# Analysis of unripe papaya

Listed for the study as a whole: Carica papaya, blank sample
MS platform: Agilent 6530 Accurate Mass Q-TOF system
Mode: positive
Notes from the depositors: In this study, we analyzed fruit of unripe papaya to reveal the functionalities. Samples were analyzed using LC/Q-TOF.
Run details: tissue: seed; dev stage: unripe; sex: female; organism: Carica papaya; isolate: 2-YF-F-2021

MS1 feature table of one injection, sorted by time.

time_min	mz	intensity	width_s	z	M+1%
2.25	300.128	1.2e3	4	-	-
2.25	203.044	1.2e3	4	-	-
2.26	207.049	2.9e3	2	-	-
2.26	264.079	1.5e3	3	-	-
2.26	129.056	1.3e3	2	-	-
2.26	182.980	1.4e3	5	-	-
2.27	112.038	2.7e3	4	-	-
2.27	232.117	1.7e3	5	-	-
2.27	187.107	1.3e3	2	-	-
2.27	225.065	1.2e3	3	-	-
2.27	265.095	1.2e3	3	-	-
2.27	158.002	1.4e3	8	-	-
2.27	202.998	1.2e3	1	-	-
2.28	151.034	2.9e3	4	-	-
2.28	314.106	2.0e3	5	-	-
2.28	130.966	1.8e3	6	-	-
2.28	143.024	2.0e3	2	-	-
2.28	125.984	1.8e3	9	-	-
2.28	149.952	1.8e3	11	-	-
2.28	112.005	1.3e3	10	-	-
2.28	189.121	3.5e3	5	-	-
2.28	287.111	2.8e3	2	-	-
2.28	119.034	1.8e3	4	-	-
2.28	211.079	1.8e3	4	-	-
2.28	84.959	1.7e3	8	-	-
2.28	128.951	1.2e3	3	-	-
2.29	168.049	2.2e3	4	-	-
2.29	232.043	3.6e3	5	-	-
2.29	122.963	2.0e3	10	-	-
2.30	246.140	2.3e3	3	-	-
2.30	288.197	1.3e3	4	-	-
2.30	356.115	1.2e3	2	-	-
2.30	126.054	3.4e3	5	-	-
2.30	146.043	3.1e3	3	-	-
2.30	217.124	2.9e3	5	-	-
2.30	153.054	2.5e3	5	-	-
2.30	185.089	1.6e3	4	-	-
2.30	381.072	1.3e3	2	-	-
2.30	503.115	3.3e3	4	-	-
2.30	128.031	2.1e3	3	-	-
2.31	187.138	1.5e3	4	-	-
2.31	128.034	2.1e3	4	-	-
2.31	504.109	2.1e3	4	-	-
2.31	514.171	1.5e3	5	-	-
2.31	135.029	1.5e3	4	-	-
2.31	206.043	1.3e3	1	-	-
2.31	234.130	1.3e3	2	-	-
2.32	239.099	2.3e3	5	-	-
2.32	408.191	2.1e3	4	-	-
2.32	292.120	1.7e3	2	-	-
2.32	134.070	1.6e3	1	-	-
2.32	207.042	1.6e3	2	-	-
2.32	508.147	1.4e3	3	-	-
2.32	139.976	1.4e3	2	-	-
2.32	231.127	1.3e3	3	-	-
2.32	215.040	1.3e3	2	-	-
2.32	146.040	3.3e3	3	-	-
2.32	127.036	3.2e3	10	-	-
2.32	183.000	1.6e3	2	-	-
2.32	173.090	1.4e3	4	-	-
2.32	306.131	1.4e3	3	-	-
2.32	219.129	3.6e3	5	-	-
2.32	129.017	3.5e3	4	-	-
2.32	160.094	2.3e3	6	-	-
2.32	244.121	2.1e3	4	-	-
2.32	168.056	2.0e3	3	-	-
2.32	113.022	1.6e3	3	-	-
2.32	217.017	1.4e3	3	-	-
2.32	366.144	1.3e3	3	-	-
2.32	298.126	1.2e3	2	-	-
2.33	162.074	2.8e3	5	-	-
2.33	250.124	2.4e3	3	-	-
2.33	364.191	2.4e3	4	-	-
2.33	340.121	2.4e3	2	-	-
2.33	55.055	2.3e3	3	-	-
2.33	144.100	2.0e3	4	-	-
2.33	369.008	2.0e3	12	-	-
2.33	192.049	1.6e3	1	-	-
2.33	162.104	1.5e3	1	-	-
2.33	159.023	1.2e3	4	-	-
2.33	291.118	3.5e3	2	-	-
2.33	333.027	3.3e3	3	1	31
2.33	175.011	3.3e3	3	-	-
2.33	460.199	2.3e3	5	-	-
2.33	266.115	2.1e3	1	-	-
2.33	206.045	1.7e3	2	-	-
2.33	124.018	1.5e3	2	-	-
2.33	241.077	1.5e3	2	-	-
2.33	169.037	1.4e3	3	-	-
2.34	467.047	3.5e3	3	1	33
2.34	294.115	2.0e3	5	-	-
2.34	310.137	1.9e3	3	-	-
2.34	426.039	1.4e3	1	-	-
2.34	167.972	1.2e3	13	-	-
2.34	148.074	3.3e3	14	-	-
2.34	275.121	3.0e3	3	-	-
2.34	301.037	2.7e3	2	-	-
2.34	381.180	2.2e3	4	-	-
2.34	205.072	2.1e3	3	-	-
2.34	307.581	1.6e3	4	-	-
2.34	183.004	1.5e3	2	-	-
2.34	343.131	1.5e3	3	-	-
2.34	383.161	1.3e3	4	-	-
2.34	116.031	1.2e3	1	-	-
2.35	198.098	2.9e3	3	-	-
2.35	380.161	2.1e3	4	-	-
2.35	228.046	1.7e3	2	-	-
2.35	337.058	2.8e3	8	-	-
2.35	356.151	2.4e3	5	-	-
2.35	250.015	1.8e3	3	-	-
2.35	168.016	1.5e3	2	-	-
2.35	175.015	2.7e3	3	-	-
2.35	301.041	2.0e3	2	-	-
2.36	230.988	2.1e3	2	-	-
2.36	294.017	1.7e3	8	-	-
2.36	304.147	1.2e3	2	-	-
2.36	198.095	2.6e3	21	-	-
2.36	205.030	2.6e3	2	-	-
2.36	369.011	2.0e3	2	-	-
2.36	120.085	1.4e3	1	-	-
2.37	199.022	1.2e3	4	-	-
2.37	115.037	1.2e3	7	-	-
2.37	131.046	2.2e3	3	-	-
2.37	176.108	1.6e3	5	-	-
2.37	239.969	1.4e3	4	-	-
2.37	404.973	1.6e3	2	-	-
2.37	319.969	1.5e3	10	-	-
2.37	499.111	1.4e3	7	-	-
2.37	278.118	1.2e3	4	-	-
2.38	86.992	1.9e3	11	-	-
2.38	471.079	1.5e3	13	-	-
2.38	381.076	1.2e3	2	-	-
2.38	162.076	1.6e3	4	-	-
2.38	246.989	1.5e3	3	-	-
2.39	100.008	2.7e3	13	-	-
2.39	143.034	1.3e3	2	-	-
2.39	242.131	3.2e3	7	-	-
2.39	107.997	1.8e3	10	-	-
2.39	263.015	1.4e3	10	-	-
2.39	71.012	1.2e3	13	-	-
2.40	324.968	2.5e3	12	-	-
2.40	126.966	1.2e3	3	-	-
2.40	390.984	1.3e3	4	-	-
2.41	148.071	3.1e3	4	-	-
2.41	157.007	2.4e3	8	-	-
2.41	286.917	1.7e3	11	-	-
2.41	146.514	1.6e3	11	-	-
2.41	273.006	1.6e3	7	-	-
2.41	128.029	1.2e3	2	-	-
2.42	147.017	1.8e3	8	-	-
2.42	270.969	1.5e3	1	-	-
2.42	427.036	2.0e3	10	-	-
2.42	123.511	1.9e3	10	-	-
2.42	323.969	1.8e3	6	-	-
2.43	207.049	1.3e3	3	-	-
2.44	224.077	3.4e3	10	-	-
2.44	89.023	2.1e3	13	-	-
2.45	426.039	2.5e3	6	-	-
2.45	82.014	1.6e3	16	-	-
2.45	176.109	1.3e3	5	-	-
2.45	250.038	1.6e3	4	-	-
2.45	337.062	2.3e3	2	-	-
2.45	126.968	1.4e3	5	-	-
2.46	172.094	1.9e3	10	-	-
2.46	199.024	1.4e3	11	-	-
2.46	163.058	1.4e3	2	-	-
2.47	157.006	2.1e3	8	-	-
2.47	155.015	1.3e3	4	-	-
2.47	131.046	1.9e3	5	-	-
2.47	126.042	1.7e3	5	-	-
2.47	317.966	1.4e3	10	-	-
2.47	238.078	1.3e3	2	-	-
2.47	175.012	1.3e3	1	-	-
2.47	101.016	2.5e3	13	-	-
2.47	404.968	1.8e3	5	-	-
2.48	426.039	2.3e3	3	-	-
2.49	224.007	1.9e3	12	-	-
2.49	123.510	1.5e3	4	-	-
2.49	369.013	1.3e3	2	-	-
2.49	225.006	1.2e3	4	-	-
2.49	131.049	1.9e3	5	-	-
2.49	139.978	1.2e3	11	-	-
2.50	147.020	1.5e3	6	-	-
2.50	126.040	1.8e3	1	-	-
2.50	215.041	1.9e3	2	-	-
2.50	237.967	1.8e3	17	-	-
2.50	143.037	1.3e3	5	-	-
2.51	113.963	3.2e3	20	-	-
2.51	239.977	1.6e3	3	-	-
2.51	127.034	2.9e3	2	-	-
2.51	247.126	2.5e3	4	-	-
2.51	231.000	1.9e3	2	-	-
2.51	153.028	1.3e3	3	-	-
2.52	172.095	2.1e3	12	-	-
2.52	110.998	1.2e3	2	-	-
2.52	169.034	2.0e3	14	-	-
2.52	286.917	1.5e3	5	-	-
2.52	218.136	1.3e3	1	-	-
2.52	189.121	3.3e3	7	-	-
2.52	242.133	1.8e3	1	-	-
2.52	126.042	1.8e3	5	-	-
2.52	139.979	1.2e3	3	-	-
2.53	136.059	1.9e3	8	-	-
2.53	189.036	2.2e3	7	-	-
2.53	136.025	1.6e3	4	-	-
2.54	139.973	1.2e3	4	-	-
2.54	168.054	1.4e3	4	-	-
2.54	204.998	1.4e3	13	-	-
2.54	153.030	1.2e3	2	-	-
2.55	215.038	1.7e3	3	-	-
2.56	154.966	1.3e3	9	-	-
2.58	136.022	1.3e3	3	-	-
2.58	151.042	2.6e3	3	-	-
2.58	213.998	1.3e3	7	-	-
2.59	224.075	1.7e3	2	-	-
2.59	266.118	1.3e3	6	-	-
2.59	169.039	1.5e3	7	-	-
2.60	218.136	2.1e3	8	-	-
2.61	307.080	2.4e3	7	-	-
2.61	148.074	1.8e3	1	-	-
2.61	214.002	1.2e3	3	-	-
2.62	129.017	1.2e3	4	-	-
2.62	242.134	2.9e3	8	-	-
2.62	163.060	1.2e3	3	-	-
2.64	142.998	1.6e3	1	-	-
2.65	309.109	3.3e3	3	-	-
2.67	310.093	1.8e3	3	-	-
2.67	238.066	1.2e3	3	-	-
2.67	309.101	3.6e3	3	-	-
2.68	148.072	1.4e3	4	-	-
2.68	257.128	2.3e3	3	-	-
2.68	151.948	1.4e3	11	-	-
2.68	140.953	1.3e3	9	-	-
2.68	154.966	1.3e3	5	-	-
2.69	229.151	2.1e3	2	-	-
2.70	291.020	1.6e3	4	-	-
2.70	143.000	1.6e3	4	-	-
2.71	204.996	1.3e3	4	-	-
2.72	275.092	1.3e3	2	-	-
2.72	128.025	1.2e3	18	-	-
2.73	112.005	1.9e3	23	-	-
2.73	247.126	1.5e3	3	-	-
2.73	294.098	1.4e3	6	-	-
2.75	130.966	1.5e3	17	-	-
2.76	162.074	2.5e3	11	-	-
2.76	152.035	1.7e3	1	-	-
2.76	143.001	1.6e3	4	-	-
2.77	182.981	1.7e3	17	-	-
2.77	151.949	1.6e3	6	-	-
2.78	158.000	2.0e3	11	-	-
2.79	183.048	1.3e3	2	-	-
2.79	128.951	1.8e3	26	-	-
2.80	113.963	1.4e3	17	-	-
2.81	158.151	1.3e3	2	-	-
2.81	152.043	2.0e3	4	-	-
2.81	175.975	1.2e3	9	-	-
2.81	142.998	1.4e3	2	-	-
2.81	198.096	1.3e3	1	-	-
2.82	309.126	1.2e3	4	-	-
2.83	244.151	1.3e3	4	-	-
2.84	203.180	1.2e3	3	-	-
2.85	261.008	1.5e3	2	-	-
2.85	169.047	1.2e3	1	-	-
2.86	175.107	1.8e3	5	-	-
2.88	204.015	1.7e3	3	-	-
2.88	296.110	1.3e3	1	-	-
2.88	203.002	2.0e3	2	-	-
2.89	193.032	3.3e3	3	-	-
2.89	287.977	2.9e3	6	-	-
2.89	143.001	1.9e3	5	-	-
2.89	139.001	3.2e3	7	-	-
2.89	147.028	2.7e3	5	-	-
2.89	157.011	2.1e3	8	-	-
2.89	182.983	1.9e3	4	-	-
2.89	300.117	1.4e3	3	-	-
2.89	180.086	1.3e3	3	-	-
2.90	261.007	2.0e3	3	-	-
2.90	111.008	2.8e3	10	-	-
2.90	202.999	2.1e3	2	-	-
2.90	407.027	1.3e3	3	-	-
2.91	230.987	1.2e3	1	-	-
2.91	158.000	1.6e3	2	-	-
2.91	291.952	1.2e3	6	-	-
2.91	193.037	2.8e3	1	-	-
2.92	160.106	2.0e3	4	-	-
2.92	345.134	1.3e3	1	-	-
2.92	351.172	1.5e3	10	-	-
2.92	286.042	1.3e3	1	-	-
2.93	408.193	1.4e3	5	-	-
2.93	532.182	2.6e3	4	-	-
2.93	213.120	2.4e3	3	-	-
2.93	228.146	2.1e3	9	-	-
2.93	375.992	1.3e3	4	-	-
2.93	175.112	1.2e3	2	-	-
2.94	97.962	2.0e3	1	-	-
2.94	164.062	1.7e3	1	-	-
2.94	156.998	1.4e3	2	-	-
2.94	287.121	3.5e3	4	-	-
2.94	260.093	3.2e3	2	-	-
2.94	239.051	3.1e3	5	-	-
2.94	327.070	3.0e3	2	-	-
2.94	322.099	2.6e3	4	-	-
2.94	119.047	2.4e3	3	-	-
2.94	132.054	2.4e3	3	-	-
2.94	200.049	2.3e3	3	-	-
2.94	381.184	2.2e3	4	-	-
2.94	205.116	1.6e3	3	-	-
2.94	218.062	1.6e3	4	-	-
2.94	124.028	1.5e3	2	-	-
2.94	126.052	1.4e3	2	-	-
2.94	281.061	1.3e3	3	-	-
2.95	91.533	1.3e3	3	-	-
2.96	390.211	3.2e3	10	-	-
2.96	166.118	2.9e3	3	-	-
2.96	233.145	2.8e3	3	-	-
2.96	166.061	2.7e3	2	-	-
2.96	147.039	2.7e3	2	-	-
2.96	285.100	2.6e3	3	-	-
2.96	214.140	2.3e3	3	-	-
2.96	230.141	2.2e3	4	-	-
2.96	175.022	1.8e3	6	-	-
2.96	247.129	2.2e3	4	-	-
2.97	277.143	3.2e3	2	-	-
2.97	246.146	2.0e3	2	-	-
2.97	137.074	1.6e3	2	-	-
2.97	116.069	1.5e3	3	-	-
2.97	204.147	1.4e3	1	-	-
2.97	400.140	1.2e3	4	-	-
2.98	143.002	1.5e3	2	-	-
2.98	170.048	1.3e3	4	-	-
2.98	206.100	2.7e3	3	-	-
2.98	307.181	2.4e3	3	-	-
2.98	228.153	1.3e3	2	-	-
2.98	130.963	1.2e3	3	-	-
2.99	221.089	1.3e3	2	-	-
2.99	534.087	1.7e3	2	-	-
3.00	210.059	2.0e3	3	-	-
3.00	420.148	1.2e3	3	-	-
3.01	189.122	2.2e3	4	-	-
3.01	452.175	1.8e3	3	-	-
3.01	200.075	1.6e3	3	-	-
3.01	143.000	1.6e3	1	-	-
3.01	200.128	1.5e3	5	-	-
3.01	128.954	1.2e3	1	-	-
3.01	288.202	2.8e3	5	-	-
3.01	321.083	1.6e3	3	-	-
3.02	261.109	1.3e3	4	-	-
3.03	534.090	2.1e3	6	-	-
3.03	203.000	2.1e3	5	-	-
3.03	175.110	1.4e3	6	-	-
3.03	261.105	1.4e3	3	-	-
3.03	200.124	1.2e3	3	-	-
3.03	291.118	1.4e3	4	-	-
3.04	239.104	2.3e3	3	-	-
3.04	122.965	1.8e3	3	-	-
3.05	122.963	2.1e3	104	-	-
3.06	128.025	1.4e3	18	-	-
3.06	239.102	2.5e3	2	-	-
3.06	144.065	2.0e3	5	-	-
3.07	182.980	1.7e3	16	-	-
3.07	219.134	1.2e3	4	-	-
3.07	291.121	1.5e3	3	-	-
3.08	145.048	1.7e3	3	-	-
3.09	203.002	1.9e3	5	-	-
3.09	175.977	1.2e3	7	-	-
3.10	156.138	2.9e3	5	-	-
3.10	81.938	1.2e3	4	-	-
3.11	143.004	2.1e3	4	-	-
3.11	210.148	1.2e3	3	-	-
3.14	268.102	1.5e3	2	-	-
3.15	223.985	1.2e3	3	-	-
3.15	158.002	1.9e3	12	-	-
3.16	261.140	1.2e3	3	-	-
3.17	295.157	1.2e3	7	-	-
3.18	202.999	1.8e3	6	-	-
3.18	128.951	1.5e3	17	-	-
3.19	157.999	1.7e3	2	-	-
3.19	145.049	2.3e3	11	-	-
3.20	130.081	1.5e3	9	-	-
3.21	343.176	2.1e3	3	1	28
3.22	343.181	2.1e3	3	1	29
3.22	153.948	1.3e3	9	-	-
3.23	213.978	1.3e3	3	-	-
3.23	156.979	1.2e3	5	-	-
3.24	140.952	1.2e3	5	-	-
3.24	87.099	2.7e3	5	-	-
3.25	182.028	3.2e3	6	-	-
3.25	203.137	2.0e3	5	-	-
3.25	180.085	1.9e3	9	-	-
3.25	202.996	1.3e3	1	-	-
3.26	151.093	2.7e3	6	-	-
3.26	200.072	1.4e3	1	-	-
3.27	213.981	1.4e3	4	-	-
3.27	203.002	1.3e3	1	-	-
3.30	138.053	1.4e3	8	-	-
3.30	182.974	1.3e3	4	-	-
3.31	152.037	1.3e3	4	-	-
3.32	140.954	1.2e3	5	-	-
3.33	152.034	1.4e3	3	-	-
3.35	128.951	1.3e3	7	-	-
